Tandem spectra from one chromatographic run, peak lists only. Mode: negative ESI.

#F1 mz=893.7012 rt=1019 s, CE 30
S (> 30 %): 168.0431 243.9319 269.2505 281.2499 581.2560 730.5684 819.6572 833.6829

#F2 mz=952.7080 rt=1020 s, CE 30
S (> 30 %): 184.0041 367.1573 412.3668 438.4020 461.8198

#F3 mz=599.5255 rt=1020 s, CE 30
S (> 30 %): 73.9027 86.3569 119.7361 215.2444 218.2840 245.6560 339.5915

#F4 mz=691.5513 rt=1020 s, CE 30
S (> 30 %): 118.8788 201.1477 242.1880 578.6641

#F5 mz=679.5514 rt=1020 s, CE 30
S (> 30 %): 86.7824 171.4993 215.6875 550.4379 556.4014

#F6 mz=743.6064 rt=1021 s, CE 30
S (> 30 %): 281.2485 282.2522 743.6000
M (10–30 %): 140.0113 479.3351
W (≤ 10 %): 78.9590 121.0294 158.9758 283.2595 295.2626 296.2694 461.3213 478.3311

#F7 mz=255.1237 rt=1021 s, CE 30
S (> 30 %): 87.0088 255.1243

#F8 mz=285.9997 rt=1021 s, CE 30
S (> 30 %): 59.0139 225.9786

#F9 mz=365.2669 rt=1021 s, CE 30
S (> 30 %): 283.2652
M (10–30 %): 58.8248 59.0139 77.5894 86.4060 91.7315 97.2785

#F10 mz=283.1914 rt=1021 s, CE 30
S (> 30 %): 201.0251

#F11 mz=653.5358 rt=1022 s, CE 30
S (> 30 %): 92.5269 111.0755 118.7033 356.1151 591.2879

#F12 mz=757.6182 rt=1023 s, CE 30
S (> 30 %): 307.2643 308.2679
M (10–30 %): 295.2653 296.2683
W (≤ 10 %): 281.2487 282.2532 293.2492 294.2523 309.2711 448.3214 449.3281 466.3295 467.3327

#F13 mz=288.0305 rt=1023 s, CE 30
S (> 30 %): 59.0138
M (10–30 %): 203.9727 227.9730
W (≤ 10 %): 185.9634 228.9811

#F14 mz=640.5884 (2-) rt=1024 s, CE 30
S (> 30 %): 580.5667
M (10–30 %): 581.5739
W (≤ 10 %): 137.1092 364.3607 532.5460 543.0573 548.5430 580.4595 640.5901

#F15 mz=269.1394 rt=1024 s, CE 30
S (> 30 %): 181.9838 269.1425

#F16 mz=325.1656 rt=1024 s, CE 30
S (> 30 %): 54.2428 54.7699 118.3547

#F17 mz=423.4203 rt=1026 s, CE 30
S (> 30 %): 423.4212
W (≤ 10 %): 61.9882

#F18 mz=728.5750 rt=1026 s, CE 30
S (> 30 %): 281.2483
M (10–30 %): 728.5657
W (≤ 10 %): 255.2336 267.2336 279.2338 281.2090 282.2526 283.2635 351.7407 400.7160 446.3039 464.3176 698.5233 713.5488

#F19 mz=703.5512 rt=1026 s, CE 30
S (> 30 %): 116.9952 118.8583 324.0339 480.7054

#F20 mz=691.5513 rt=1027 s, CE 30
S (> 30 %): 86.0979 251.0691 292.7784 371.9523 466.1585 655.6041

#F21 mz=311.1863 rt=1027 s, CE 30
S (> 30 %): 223.2079

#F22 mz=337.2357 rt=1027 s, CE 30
S (> 30 %): 59.0138 255.1997 255.2330 337.2352
M (10–30 %): 183.7948

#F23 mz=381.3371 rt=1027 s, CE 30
S (> 30 %): 59.0140 202.9165 217.0049 381.3379

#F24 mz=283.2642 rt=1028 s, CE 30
S (> 30 %): 283.2643
W (≤ 10 %): 201.0260

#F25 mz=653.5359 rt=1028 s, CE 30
S (> 30 %): 593.5699
M (10–30 %): 350.3445 351.3475 592.5685
W (≤ 10 %): 117.1325 133.1376 366.3329 369.3376 371.2324

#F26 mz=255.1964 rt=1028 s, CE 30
S (> 30 %): 255.2326
W (≤ 10 %): 255.1251 255.1624 255.1978 255.2589

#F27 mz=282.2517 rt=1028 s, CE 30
S (> 30 %): 282.2519
M (10–30 %): 201.0262
W (≤ 10 %): 61.9932 146.1916 151.8483 187.1541 238.2173

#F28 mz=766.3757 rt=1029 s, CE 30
S (> 30 %): 102.2237 175.3085 250.0539 540.2076

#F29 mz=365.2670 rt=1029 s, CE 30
S (> 30 %): 59.0140 283.2654 365.2690
M (10–30 %): 52.0281 127.8560 258.1713 340.1072

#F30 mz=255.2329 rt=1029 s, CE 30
S (> 30 %): 255.2326
W (≤ 10 %): 255.1232 255.1611 255.1980 255.2588 255.2872 255.3029

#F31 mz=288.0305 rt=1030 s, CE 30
S (> 30 %): 59.0138
M (10–30 %): 203.9727 227.9736
W (≤ 10 %): 185.9632 228.9805

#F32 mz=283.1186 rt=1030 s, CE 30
S (> 30 %): 201.0234

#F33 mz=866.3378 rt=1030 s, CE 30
S (> 30 %): 100.9335 158.9760
M (10–30 %): 187.9771 399.2051

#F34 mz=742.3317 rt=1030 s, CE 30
S (> 30 %): 281.2486 295.2641
W (≤ 10 %): 281.2787 460.3201 464.3144 478.3302

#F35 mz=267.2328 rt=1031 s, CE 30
S (> 30 %): 267.2326
W (≤ 10 %): 62.6958

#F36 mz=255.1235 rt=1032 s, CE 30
S (> 30 %): 137.9326 255.1225

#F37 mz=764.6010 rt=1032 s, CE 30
S (> 30 %): 141.0168
W (≤ 10 %): 139.0071 622.5816

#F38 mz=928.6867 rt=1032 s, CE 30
S (> 30 %): 189.0432 204.0658
M (10–30 %): 102.0267 152.0197 184.8520 340.3311 761.6048

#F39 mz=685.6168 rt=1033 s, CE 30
S (> 30 %): 625.5916
M (10–30 %): 624.5875
W (≤ 10 %): 253.2173 254.2213 339.3252 340.3304 381.3571 382.3681 383.3713 394.3689 395.3724 577.5685 589.5754 607.5813 623.5834 626.5951

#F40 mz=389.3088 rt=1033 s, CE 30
S (> 30 %): 59.0138
W (≤ 10 %): 58.2093 104.5931 270.8895

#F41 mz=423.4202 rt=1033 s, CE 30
S (> 30 %): 423.4245
M (10–30 %): 64.6514 73.2264 171.9857 195.6787 223.0404

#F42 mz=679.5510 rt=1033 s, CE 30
S (> 30 %): 117.8511 130.6022 184.1271 222.6035

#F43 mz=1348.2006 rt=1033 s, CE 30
S (> 30 %): 681.6035 682.6072 723.6139 724.6172
M (10–30 %): 622.5775 663.5926 664.5968
W (≤ 10 %): 551.5402 623.5811 683.6108 725.6205

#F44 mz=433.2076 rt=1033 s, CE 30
S (> 30 %): 59.0139 87.0091 189.0939 334.2846

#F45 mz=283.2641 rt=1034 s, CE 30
S (> 30 %): 283.2642
W (≤ 10 %): 283.1561 283.1970 283.3296 283.3464

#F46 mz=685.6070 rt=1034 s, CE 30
S (> 30 %): 625.5912
M (10–30 %): 624.5878
W (≤ 10 %): 253.2167 254.2214 339.3311 340.3317 381.3581 382.3672 383.3710 394.3687 395.3731 577.5634 589.5768 593.5663 607.5830 623.5816 626.5993

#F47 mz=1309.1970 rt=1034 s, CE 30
S (> 30 %): 622.5815 623.5813 624.5853
M (10–30 %): 453.3915 625.5867 630.7990

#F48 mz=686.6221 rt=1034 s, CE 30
S (> 30 %): 626.5964
M (10–30 %): 383.3713 384.3738 624.5872 625.5945
W (≤ 10 %): 247.1240 253.2168 254.2210 340.3319 382.3658 395.3739 396.3783 571.3665 590.0848 627.6003

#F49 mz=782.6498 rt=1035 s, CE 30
S (> 30 %): 100.9336 158.9754
W (≤ 10 %): 97.0657 101.0241 101.9335 115.9205 159.0663 159.9765

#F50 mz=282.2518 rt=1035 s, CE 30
S (> 30 %): 282.2518
W (≤ 10 %): 73.8363 159.7482 173.6439 263.1969

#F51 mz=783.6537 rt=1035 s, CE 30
S (> 30 %): 100.9335 158.9754
M (10–30 %): 101.9336 159.9761
W (≤ 10 %): 97.0659 159.0665

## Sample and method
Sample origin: Caenorhabditis elegans
Acquired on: Thermo Orbitrap ID-X Tribrid
Study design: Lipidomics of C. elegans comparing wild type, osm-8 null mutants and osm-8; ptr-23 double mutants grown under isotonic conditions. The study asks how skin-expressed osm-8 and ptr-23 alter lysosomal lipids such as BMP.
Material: whole worms (day 1 adults)
Method: negative mode lipidomics, C18
Medium: NGM plates with OP50, 51 mM NaCl
Time: day 1 adult
Genotype: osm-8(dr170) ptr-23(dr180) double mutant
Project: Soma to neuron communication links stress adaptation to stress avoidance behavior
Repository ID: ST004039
